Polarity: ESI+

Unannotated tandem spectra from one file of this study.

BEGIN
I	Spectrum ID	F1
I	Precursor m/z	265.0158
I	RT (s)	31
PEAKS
265.0158 999
END

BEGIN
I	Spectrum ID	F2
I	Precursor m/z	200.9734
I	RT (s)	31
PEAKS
200.9734 999
END

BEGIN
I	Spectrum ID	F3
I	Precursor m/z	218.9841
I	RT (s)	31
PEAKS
218.9841 999
END

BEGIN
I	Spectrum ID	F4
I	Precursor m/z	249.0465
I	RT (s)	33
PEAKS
122.9249 72,
146.0815 193,
151.0355 71,
192.0557 83,
219.0270 999,
220.0303 65,
221.0245 69,
236.0800 86,
236.9053 76,
249.0462 218
END

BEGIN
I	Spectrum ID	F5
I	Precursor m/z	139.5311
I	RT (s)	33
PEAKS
122.9247 172,
124.9229 42,
125.9865 999,
126.9898 38,
128.0195 63
END

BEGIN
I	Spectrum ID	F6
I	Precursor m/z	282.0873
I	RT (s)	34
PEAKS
282.0873 999
END

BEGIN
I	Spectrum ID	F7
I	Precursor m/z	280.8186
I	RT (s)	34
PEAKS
122.9248 69,
125.9865 136,
167.0129 64,
200.0443 64,
206.8861 82,
219.0267 999,
220.0300 65,
221.0242 73,
249.0459 68,
265.0232 163
END

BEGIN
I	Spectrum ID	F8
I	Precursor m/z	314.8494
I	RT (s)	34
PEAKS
55.9983 84,
96.8620 175,
168.9199 999
END

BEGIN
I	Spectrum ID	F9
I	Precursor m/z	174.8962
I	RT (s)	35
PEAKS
138.0553 341,
146.0815 999,
147.0847 63,
148.0607 49,
156.0424 70,
162.1128 42,
174.8963 66
END

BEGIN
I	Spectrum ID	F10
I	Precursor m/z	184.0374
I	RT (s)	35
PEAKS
184.0373 999
END

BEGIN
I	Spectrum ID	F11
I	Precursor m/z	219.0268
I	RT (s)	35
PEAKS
67.7484 208,
72.3022 190,
72.9437 593,
82.7626 200,
87.4098 205,
92.6046 222,
96.8615 999,
99.4975 233,
219.0278 610
END

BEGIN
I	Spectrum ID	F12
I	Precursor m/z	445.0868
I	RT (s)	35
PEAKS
98.9761 420,
144.9814 269,
158.9970 999,
170.9969 278,
205.0020 117,
219.0183 751,
237.0287 188,
265.0240 611,
279.0395 837,
339.0614 278
END

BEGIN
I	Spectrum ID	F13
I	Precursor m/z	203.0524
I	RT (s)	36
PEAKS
139.9634 59,
141.9587 999,
158.9613 60,
159.9692 91,
182.9852 305
END

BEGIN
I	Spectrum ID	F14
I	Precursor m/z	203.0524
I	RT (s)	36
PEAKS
84.9605 54,
96.8585 227,
96.8657 152,
203.0530 999
END

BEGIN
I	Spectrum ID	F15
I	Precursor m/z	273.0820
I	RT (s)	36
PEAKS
273.0820 999
END

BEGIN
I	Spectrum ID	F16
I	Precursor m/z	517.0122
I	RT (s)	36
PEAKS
138.0552 350,
146.0814 789,
147.0847 53,
176.0111 101,
184.0374 102,
219.0269 677,
221.0244 49,
381.0799 999,
382.0832 139,
383.0789 81
END

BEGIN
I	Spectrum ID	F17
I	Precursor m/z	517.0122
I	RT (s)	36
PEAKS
174.8968 999,
381.0812 62
END

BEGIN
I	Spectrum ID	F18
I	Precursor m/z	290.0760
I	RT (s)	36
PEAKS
146.0812 125,
148.0605 105,
198.0973 41,
200.0443 34,
219.0267 999,
220.0299 64,
221.0240 65,
231.0266 34,
249.0370 34
END

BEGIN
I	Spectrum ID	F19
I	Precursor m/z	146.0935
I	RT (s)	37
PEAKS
127.0393 41,
130.0502 59,
138.0552 999,
139.0585 75
END

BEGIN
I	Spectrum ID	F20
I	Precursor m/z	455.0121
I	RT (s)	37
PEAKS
146.0813 168,
148.0605 145,
198.0974 66,
219.0267 889,
231.0266 64,
293.0634 108,
360.1503 115,
381.0796 999,
382.0830 133,
383.0785 86
END

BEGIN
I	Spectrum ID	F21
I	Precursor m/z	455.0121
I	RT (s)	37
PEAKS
112.8965 999
END

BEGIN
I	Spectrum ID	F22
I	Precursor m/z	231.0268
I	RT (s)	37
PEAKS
231.0268 999
END

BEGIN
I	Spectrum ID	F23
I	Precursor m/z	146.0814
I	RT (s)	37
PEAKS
130.0502 36,
146.0814 999
END

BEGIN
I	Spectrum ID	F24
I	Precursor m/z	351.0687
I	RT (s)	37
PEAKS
57.9568 17,
96.8619 27,
124.9916 19,
153.1419 17,
162.9648 47,
249.0289 23,
273.0302 22,
291.0401 19,
309.0508 19,
351.0698 999
END

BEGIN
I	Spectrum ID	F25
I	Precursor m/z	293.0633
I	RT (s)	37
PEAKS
231.0267 528,
293.0633 999
END

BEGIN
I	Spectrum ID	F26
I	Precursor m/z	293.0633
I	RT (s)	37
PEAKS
96.8627 16,
131.1386 11,
143.0196 39,
155.0194 16,
161.0294 20,
173.0307 18,
176.0117 57,
203.0409 26,
293.0643 999
END

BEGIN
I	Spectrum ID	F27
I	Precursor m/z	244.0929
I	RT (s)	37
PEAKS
112.0513 999
END

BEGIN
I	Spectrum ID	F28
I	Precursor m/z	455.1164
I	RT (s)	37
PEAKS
112.8964 999,
455.1174 210
END

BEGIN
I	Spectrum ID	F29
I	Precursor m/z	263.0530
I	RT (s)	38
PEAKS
263.0529 999
END

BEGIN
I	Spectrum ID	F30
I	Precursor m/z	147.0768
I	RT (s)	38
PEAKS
130.0502 999,
147.0768 612
END

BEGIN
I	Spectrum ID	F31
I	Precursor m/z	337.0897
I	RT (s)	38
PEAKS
337.0897 999
END

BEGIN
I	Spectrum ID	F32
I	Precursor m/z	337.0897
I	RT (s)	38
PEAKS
50.0790 15,
96.8601 23,
112.1020 8,
153.1451 13,
155.0197 9,
162.9656 30,
200.9850 7,
217.0204 18,
300.1532 10,
337.0903 999
END

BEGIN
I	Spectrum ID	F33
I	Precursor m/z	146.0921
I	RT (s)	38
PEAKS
127.0393 53,
130.0502 56,
138.0552 999,
139.0584 76
END

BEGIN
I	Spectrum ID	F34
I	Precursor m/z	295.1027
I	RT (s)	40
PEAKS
133.0498 670,
295.1027 999
END

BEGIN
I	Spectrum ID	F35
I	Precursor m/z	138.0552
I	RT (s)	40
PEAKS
138.0552 999
END

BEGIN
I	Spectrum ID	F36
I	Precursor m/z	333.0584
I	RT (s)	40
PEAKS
333.0584 999
END

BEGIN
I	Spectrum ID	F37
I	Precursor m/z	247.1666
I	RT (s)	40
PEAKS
128.9510 34,
139.9634 64,
141.9588 999,
158.9614 39,
159.9692 123,
172.9771 189,
182.0291 33,
182.9852 375,
247.1665 36
END

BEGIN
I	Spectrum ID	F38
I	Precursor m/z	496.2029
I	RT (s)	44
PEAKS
496.2029 999
END

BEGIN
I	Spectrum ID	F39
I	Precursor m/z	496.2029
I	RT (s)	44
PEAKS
91.0551 42,
119.0499 31,
137.0603 999,
154.0868 582
END

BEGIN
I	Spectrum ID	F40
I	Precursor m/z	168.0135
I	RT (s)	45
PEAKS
105.9356 48,
112.9720 37,
116.9668 83,
126.9873 62,
130.9823 408,
144.9978 999,
149.9615 32,
150.0916 54
END

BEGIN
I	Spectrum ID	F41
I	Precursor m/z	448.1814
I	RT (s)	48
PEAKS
448.1814 999
END

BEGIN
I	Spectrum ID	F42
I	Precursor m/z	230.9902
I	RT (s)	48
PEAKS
70.0663 521,
73.8969 440,
96.8607 494,
116.0715 932,
136.1364 284,
153.1510 325,
162.9766 999,
162.9923 307,
196.0616 911,
230.9918 631
END

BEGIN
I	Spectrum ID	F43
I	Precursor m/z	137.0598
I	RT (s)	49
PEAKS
123.0443 26,
137.0598 999
END

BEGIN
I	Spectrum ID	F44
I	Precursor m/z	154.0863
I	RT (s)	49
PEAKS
152.0707 35,
154.0863 999
END

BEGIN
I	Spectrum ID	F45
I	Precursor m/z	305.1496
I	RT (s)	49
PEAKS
137.0598 999,
138.0630 84,
154.0863 842,
155.0895 77
END

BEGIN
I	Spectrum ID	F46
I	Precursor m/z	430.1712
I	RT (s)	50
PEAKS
430.1712 999
END

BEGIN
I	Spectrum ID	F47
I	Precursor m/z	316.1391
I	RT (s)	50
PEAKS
316.1391 999
END

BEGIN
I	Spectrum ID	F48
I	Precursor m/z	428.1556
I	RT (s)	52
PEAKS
428.1556 999
END

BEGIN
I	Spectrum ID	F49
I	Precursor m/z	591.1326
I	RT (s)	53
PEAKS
591.1326 999
END

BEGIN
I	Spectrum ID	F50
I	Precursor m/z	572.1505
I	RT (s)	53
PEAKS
572.1505 999
END

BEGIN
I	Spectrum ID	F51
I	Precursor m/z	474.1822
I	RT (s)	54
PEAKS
474.1822 999
END

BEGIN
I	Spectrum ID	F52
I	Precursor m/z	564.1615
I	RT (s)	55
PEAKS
564.1615 999
END

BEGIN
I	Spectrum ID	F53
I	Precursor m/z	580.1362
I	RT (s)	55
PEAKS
580.1362 999
END

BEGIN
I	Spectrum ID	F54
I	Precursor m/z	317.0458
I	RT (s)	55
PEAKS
137.0598 812,
138.0631 68,
154.0863 717,
155.0895 65,
180.1019 110,
277.0918 374,
294.1183 470,
312.1289 398,
315.0476 999,
317.0453 73
END

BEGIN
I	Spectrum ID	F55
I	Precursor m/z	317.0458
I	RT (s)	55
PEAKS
96.8598 66,
137.0602 189,
138.0636 220,
155.0325 24,
162.9769 42,
179.0906 33,
281.1217 66,
299.0633 33,
299.1327 641,
317.0491 999
END

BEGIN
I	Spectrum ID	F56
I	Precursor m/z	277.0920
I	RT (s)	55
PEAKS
277.0920 999
END

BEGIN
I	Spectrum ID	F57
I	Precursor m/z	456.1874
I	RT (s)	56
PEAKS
137.0598 627,
154.0863 528,
277.0919 349,
294.1184 458,
312.1290 372,
315.0477 999,
316.0511 126,
333.0583 309,
430.1711 440,
448.1816 110
END

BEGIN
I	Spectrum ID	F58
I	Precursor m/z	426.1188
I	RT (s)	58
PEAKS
137.0599 89,
146.0813 63,
277.0921 697,
278.0954 87,
294.1186 455,
299.0739 83,
315.0479 999,
316.0513 120,
317.0457 70,
322.1497 67
END

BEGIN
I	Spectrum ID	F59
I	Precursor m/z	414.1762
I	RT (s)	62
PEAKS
414.1762 999
END

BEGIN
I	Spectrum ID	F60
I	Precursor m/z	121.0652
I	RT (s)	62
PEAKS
121.0652 999
END

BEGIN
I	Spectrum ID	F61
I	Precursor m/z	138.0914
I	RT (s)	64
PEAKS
138.0914 999
END

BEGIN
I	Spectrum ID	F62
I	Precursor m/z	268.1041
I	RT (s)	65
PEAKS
268.1041 999
END

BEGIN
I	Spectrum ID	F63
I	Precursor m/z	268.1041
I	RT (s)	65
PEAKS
136.0624 999,
268.1047 92
END

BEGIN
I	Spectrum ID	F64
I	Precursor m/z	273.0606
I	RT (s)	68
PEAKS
273.0606 999
END

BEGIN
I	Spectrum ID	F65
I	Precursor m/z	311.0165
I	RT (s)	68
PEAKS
311.0165 999
END

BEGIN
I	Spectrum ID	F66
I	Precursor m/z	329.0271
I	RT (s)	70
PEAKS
329.0271 999
END

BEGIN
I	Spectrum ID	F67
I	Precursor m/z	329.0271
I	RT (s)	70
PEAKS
50.0786 57,
72.9946 50,
96.8591 74,
96.8655 74,
114.8941 105,
153.1412 60,
162.9752 155,
239.0515 55,
311.0175 376,
329.0283 999
END

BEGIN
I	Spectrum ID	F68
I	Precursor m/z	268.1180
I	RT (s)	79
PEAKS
268.1180 999
END

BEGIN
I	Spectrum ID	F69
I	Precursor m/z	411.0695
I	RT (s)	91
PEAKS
96.8623 72,
121.0653 42,
124.9917 36,
143.0199 44,
153.1420 36,
162.9830 70,
245.0518 113,
291.0038 28,
300.1599 40,
411.0704 999
END

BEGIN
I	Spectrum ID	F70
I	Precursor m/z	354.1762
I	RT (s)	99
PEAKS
137.0599 146,
138.0551 178,
146.0813 208,
277.0921 342,
294.1186 228,
299.0740 96,
315.0479 999,
316.0513 129,
322.1498 210,
347.0742 130
END

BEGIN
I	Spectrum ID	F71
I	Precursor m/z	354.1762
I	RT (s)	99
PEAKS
96.8587 999,
96.8654 586,
101.0136 288,
115.0398 337,
253.1791 280,
319.7575 339,
354.1787 843
END

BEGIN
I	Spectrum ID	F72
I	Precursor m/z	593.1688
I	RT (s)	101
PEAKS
593.1688 999
END

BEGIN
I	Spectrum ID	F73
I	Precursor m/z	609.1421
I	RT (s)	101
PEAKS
609.1421 999
END

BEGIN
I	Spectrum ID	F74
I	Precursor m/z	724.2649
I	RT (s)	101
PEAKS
137.0597 263,
154.0861 202,
570.2028 999,
571.2061 251,
575.1581 176,
588.2131 845,
589.2164 219,
591.1318 829,
592.1351 213,
609.1417 513
END

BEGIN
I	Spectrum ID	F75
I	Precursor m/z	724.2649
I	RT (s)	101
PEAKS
91.0549 67,
96.8581 55,
96.8645 82,
119.0499 46,
137.0601 999,
154.0868 436,
162.9753 46,
162.9889 58,
651.8898 70,
651.9822 58
END

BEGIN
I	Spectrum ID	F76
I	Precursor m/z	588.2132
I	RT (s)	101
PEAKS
588.2132 999
END

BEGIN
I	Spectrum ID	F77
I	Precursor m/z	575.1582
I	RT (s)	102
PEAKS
575.1582 999
END

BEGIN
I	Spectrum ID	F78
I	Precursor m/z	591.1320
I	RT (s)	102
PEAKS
591.1320 999
END

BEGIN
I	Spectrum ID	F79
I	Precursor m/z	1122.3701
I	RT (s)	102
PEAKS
137.0596 64,
570.2029 999,
571.2060 247,
572.2079 61,
575.1579 107,
588.2130 157,
591.1317 483,
592.1349 122,
593.1323 53,
609.1418 59
END

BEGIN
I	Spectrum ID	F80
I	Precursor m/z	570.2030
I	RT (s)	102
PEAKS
570.2030 999
END

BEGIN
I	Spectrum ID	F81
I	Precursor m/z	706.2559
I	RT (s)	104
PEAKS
138.0552 140,
146.0814 195,
277.0922 314,
294.1187 202,
315.0480 549,
322.1500 152,
570.2040 999,
571.2073 249,
575.1592 133,
591.1330 522
END

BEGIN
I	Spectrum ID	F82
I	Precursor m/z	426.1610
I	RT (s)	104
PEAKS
426.1610 999
END

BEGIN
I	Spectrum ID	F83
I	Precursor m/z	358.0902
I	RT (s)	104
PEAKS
137.0600 172,
138.0552 260,
146.0814 297,
154.0865 75,
277.0922 431,
294.1187 273,
299.0741 124,
315.0480 999,
316.0515 125,
322.1500 300
END

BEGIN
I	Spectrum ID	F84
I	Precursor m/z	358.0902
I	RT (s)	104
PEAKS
56.9095 18,
96.8570 60,
96.8640 184,
171.9374 23,
196.0378 548,
232.9382 22,
292.3327 23,
324.6974 25,
358.0914 999
END

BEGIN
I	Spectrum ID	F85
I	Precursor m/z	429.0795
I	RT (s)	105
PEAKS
429.0795 999
END

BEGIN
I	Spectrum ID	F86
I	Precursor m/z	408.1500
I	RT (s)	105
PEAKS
408.1500 999
END

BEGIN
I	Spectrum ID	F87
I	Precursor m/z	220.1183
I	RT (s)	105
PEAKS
220.1183 999
END

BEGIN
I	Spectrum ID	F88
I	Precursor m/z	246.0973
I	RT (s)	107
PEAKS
246.0973 999
END

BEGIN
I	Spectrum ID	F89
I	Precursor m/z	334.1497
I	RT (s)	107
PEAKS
334.1497 999
END

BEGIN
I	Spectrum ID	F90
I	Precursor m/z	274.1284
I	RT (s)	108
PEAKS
62.0191 319,
72.8910 697,
86.0976 791,
96.8597 944,
153.1498 641,
157.1347 999,
162.9766 890,
162.9907 401,
245.2437 294,
262.1261 270
END

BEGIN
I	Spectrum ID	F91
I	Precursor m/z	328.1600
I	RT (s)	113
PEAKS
137.0598 999,
146.0812 269,
154.0862 688,
163.0389 233,
250.1436 305,
268.1542 310,
294.1182 192,
312.1287 217,
315.0475 207,
322.1495 284
END

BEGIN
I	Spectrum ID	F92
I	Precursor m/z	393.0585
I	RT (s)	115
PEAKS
137.0601 791,
146.0815 235,
154.0865 575,
163.0392 560,
252.1599 314,
315.0482 190,
322.1502 245,
334.1501 432,
355.1028 999,
360.1505 260
END

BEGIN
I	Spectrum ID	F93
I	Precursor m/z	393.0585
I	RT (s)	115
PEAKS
52.0826 120,
72.8792 229,
87.8812 117,
96.8611 393,
153.1446 188,
162.9831 447,
164.1089 115,
201.9919 114,
390.2153 110,
393.0591 999
END

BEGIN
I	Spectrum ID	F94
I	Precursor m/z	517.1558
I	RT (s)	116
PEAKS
137.0597 999,
146.0811 220,
154.0862 701,
163.0388 324,
252.1593 558,
315.0474 327,
322.1494 268,
334.1493 440,
355.1022 392,
360.1497 340
END

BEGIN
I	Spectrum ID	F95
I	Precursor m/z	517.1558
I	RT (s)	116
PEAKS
85.0295 43,
96.8620 40,
136.0769 46,
145.0294 61,
153.1463 43,
162.9786 60,
162.9925 42,
163.0396 999
END

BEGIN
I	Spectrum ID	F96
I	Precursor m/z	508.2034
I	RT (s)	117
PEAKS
137.0600 154,
138.0552 587,
146.0814 862,
163.0391 182,
277.0921 357,
294.1186 230,
315.0479 422,
322.1500 999,
323.1533 140,
360.1503 176
END

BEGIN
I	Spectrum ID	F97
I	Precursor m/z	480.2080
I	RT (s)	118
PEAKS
480.2080 999
END

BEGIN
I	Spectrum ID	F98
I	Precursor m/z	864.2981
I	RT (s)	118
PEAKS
137.0598 999,
146.0813 198,
154.0863 772,
182.9853 186,
312.1289 212,
315.0477 382,
322.1497 272,
334.1497 251,
360.1496 316,
480.2079 208
END

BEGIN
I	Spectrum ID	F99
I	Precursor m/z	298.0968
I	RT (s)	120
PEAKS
298.0968 999
END

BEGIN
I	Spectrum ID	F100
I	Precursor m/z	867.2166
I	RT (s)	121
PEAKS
137.0598 349,
154.0863 268,
163.0390 528,
181.0496 999,
205.0973 240,
343.1025 366,
360.1293 714,
365.0845 444,
381.0583 420,
846.2875 276
END
